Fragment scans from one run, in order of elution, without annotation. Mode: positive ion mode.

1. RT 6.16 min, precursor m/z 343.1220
MZ	93.074	121.064	163.038	203.106	204.109	303.163
height	34	23	251	999	77	35

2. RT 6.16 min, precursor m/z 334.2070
MZ	91.056	93.072	95.082	110.096	110.103	121.102	131.086	138.093	138.100	149.095	152.100	152.110	170.118	237.116
height	253	450	166	426	180	571	894	999	236	286	160	302	739	766

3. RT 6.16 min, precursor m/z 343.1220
MZ	163.038	203.105	204.110	242.106
height	274	999	48	20

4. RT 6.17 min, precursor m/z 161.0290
MZ	77.039	79.054	80.059	89.039	91.055	102.045	103.054	104.060	105.070	106.075	115.055	116.057	116.067	117.072
height	999	550	29	39	458	31	575	74	611	69	947	78	50	43

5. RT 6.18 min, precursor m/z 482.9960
MZ	100.116	114.091	155.134	209.163	210.150	213.197	220.185	227.175	228.158	268.217	268.721	324.756	341.249	439.365
height	140	999	89	97	181	128	88	148	245	291	94	109	115	171

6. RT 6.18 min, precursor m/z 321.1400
MZ	107.089	119.084	121.102	123.045	133.099	133.109	149.096	163.107	163.120	175.115	181.120	203.142	205.038	225.130
height	300	356	999	438	306	414	325	361	475	303	340	313	290	458

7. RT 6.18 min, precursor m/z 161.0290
MZ	77.039	78.045	79.055	89.038	91.055	102.048	103.055	104.056	105.070	115.054	116.057	116.066	117.070	133.066
height	999	42	595	41	442	46	747	33	582	902	58	39	36	42

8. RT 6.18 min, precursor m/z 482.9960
MZ	114.092	155.129	196.171	209.161	210.150	220.186	227.177	228.160	268.212	322.249	326.282	341.251	348.953	439.369
height	999	164	162	100	124	157	120	204	150	108	142	98	112	107

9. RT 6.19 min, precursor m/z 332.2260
MZ	91.054	91.061	93.070	105.071	107.085	110.098	125.097	133.101	134.105	149.098	150.131	151.111	168.138	169.144
height	183	53	999	147	60	788	80	823	61	47	59	269	617	46

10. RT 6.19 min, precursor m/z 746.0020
MZ	512.281	667.515	667.990	746.010
height	7	8	9	999

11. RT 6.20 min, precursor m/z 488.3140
MZ	114.090	147.086	149.098	224.128	224.141	248.171	262.224	306.207	307.214	324.217	325.218	325.231	391.323	488.315
height	38	24	72	76	39	101	33	872	105	999	155	89	26	102

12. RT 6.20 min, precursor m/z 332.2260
MZ	77.044	91.052	91.057	93.070	105.069	105.075	110.098	125.100	133.103	134.106	150.125	151.111	168.138	169.145
height	60	102	175	895	64	65	651	103	999	55	62	110	611	82

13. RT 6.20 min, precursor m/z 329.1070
MZ	91.055	104.110	109.061	131.086	141.013	181.093	206.117	213.129	215.153	224.163	288.132	288.143	289.140	312.249
height	263	347	254	352	257	257	263	302	268	285	670	661	999	274

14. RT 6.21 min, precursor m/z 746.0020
MZ	242.085	433.292	442.234	474.169	530.715	597.397	602.252	646.799	659.271	676.805	701.378	710.047	728.491	746.008
height	7	7	9	7	16	17	7	7	7	16	8	10	8	999

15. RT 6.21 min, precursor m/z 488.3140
MZ	114.091	129.107	166.086	238.138	306.206	306.223	307.215	324.188	324.219	325.214	325.228	326.197	350.117	488.310
height	162	70	92	124	567	147	198	144	999	106	96	73	84	141

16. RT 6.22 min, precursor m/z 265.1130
MZ	81.070	91.054	95.086	105.070	109.029	109.065	119.086	131.086	133.102	137.060	137.096	151.077	163.076	173.132
height	156	241	226	126	165	361	218	114	123	999	114	148	142	141

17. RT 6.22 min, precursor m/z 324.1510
MZ	84.046	91.055	93.071	107.085	130.051	131.086	133.102	135.117	148.060	149.096	149.130	149.138	159.117	177.129
height	95	242	115	71	246	110	74	266	138	75	101	87	999	183

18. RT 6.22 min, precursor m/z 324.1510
MZ	91.054	93.071	105.069	107.085	121.103	130.051	131.088	133.102	135.114	135.122	148.062	149.132	159.117	177.129
height	204	92	82	127	78	243	162	78	148	138	139	248	999	194

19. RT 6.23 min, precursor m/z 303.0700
MZ	83.084	109.074	121.108	130.052	139.087	147.082	157.106	177.021	197.133	229.182	240.130	241.099	246.123	286.184
height	76	69	68	166	71	93	71	68	92	69	999	79	90	87

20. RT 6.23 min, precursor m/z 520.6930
MZ	114.092	196.167	210.147	220.189	227.174	228.166	268.215	304.766	309.288	323.251	324.274	324.754	341.241	341.260
height	999	160	131	305	111	476	126	111	881	126	188	150	122	113

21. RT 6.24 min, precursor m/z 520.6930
MZ	114.091	196.168	209.166	210.151	228.162	268.212	309.291	310.293	341.247	386.300	389.810	397.311	435.333	439.371
height	368	59	70	143	91	82	999	105	103	61	58	72	76	60

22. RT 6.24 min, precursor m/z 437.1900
MZ	93.073	100.116	166.092	204.150	234.109	274.152	305.149	307.159	356.176	379.176	380.164	401.202	409.220	419.244
height	250	199	186	161	149	230	151	183	156	151	178	999	191	153

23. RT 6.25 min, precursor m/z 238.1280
MZ	180.082	181.082	181.090	182.097	194.098	195.102	222.122	222.131	223.136	224.136
height	999	68	202	80	79	70	89	190	458	55

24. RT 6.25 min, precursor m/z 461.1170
MZ	149.018	149.027	149.102	157.051	207.067	215.095	237.076	247.059	247.074	248.064	255.084	265.108	266.113	287.088
height	114	189	81	149	471	288	247	999	155	80	104	780	85	93

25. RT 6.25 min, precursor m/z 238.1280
MZ	180.081	181.087	182.096	194.096	195.103	222.128	222.140	223.135	224.142
height	999	202	60	94	86	221	51	483	111

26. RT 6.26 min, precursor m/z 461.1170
MZ	149.024	157.048	207.064	215.093	237.076	247.058	248.061	255.086	265.109	266.117	287.091	298.160	298.208	403.101
height	418	183	462	262	453	999	69	127	843	72	86	102	122	161

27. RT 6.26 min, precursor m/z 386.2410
MZ	91.055	93.070	121.101	131.085	140.071	149.097	222.149	223.153
height	36	75	143	264	132	192	999	104

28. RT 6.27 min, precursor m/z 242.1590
MZ	171.105	185.118	185.130	198.129	199.136	200.152	212.139	212.148	213.152	214.152	214.165	224.142	227.167	227.180
height	145	136	73	272	279	56	69	118	999	147	48	39	326	63

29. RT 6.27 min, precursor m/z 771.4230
MZ	671.379	672.381	771.430
height	923	262	999

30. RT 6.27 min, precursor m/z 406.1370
MZ	131.086	242.174	244.089	244.103	256.127	300.121	301.119	301.132	350.135	362.172	366.164	388.152	388.288	389.230
height	27	41	31	46	23	999	49	59	110	49	23	35	74	53

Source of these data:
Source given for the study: cover crops
Study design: Root exudates of about 19 cover crop species were profiled by untapped LC-MS/MS in data-dependent acquisition mode. Each species has about three replicates, alongside pooled QC and blank samples. The design supports comparing exudate profiles between species.
Preparation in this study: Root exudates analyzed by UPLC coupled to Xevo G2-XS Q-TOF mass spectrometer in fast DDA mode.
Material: root exudate
Dataset: CoverCrop RootExudates LCMS/MS DDA
Accession: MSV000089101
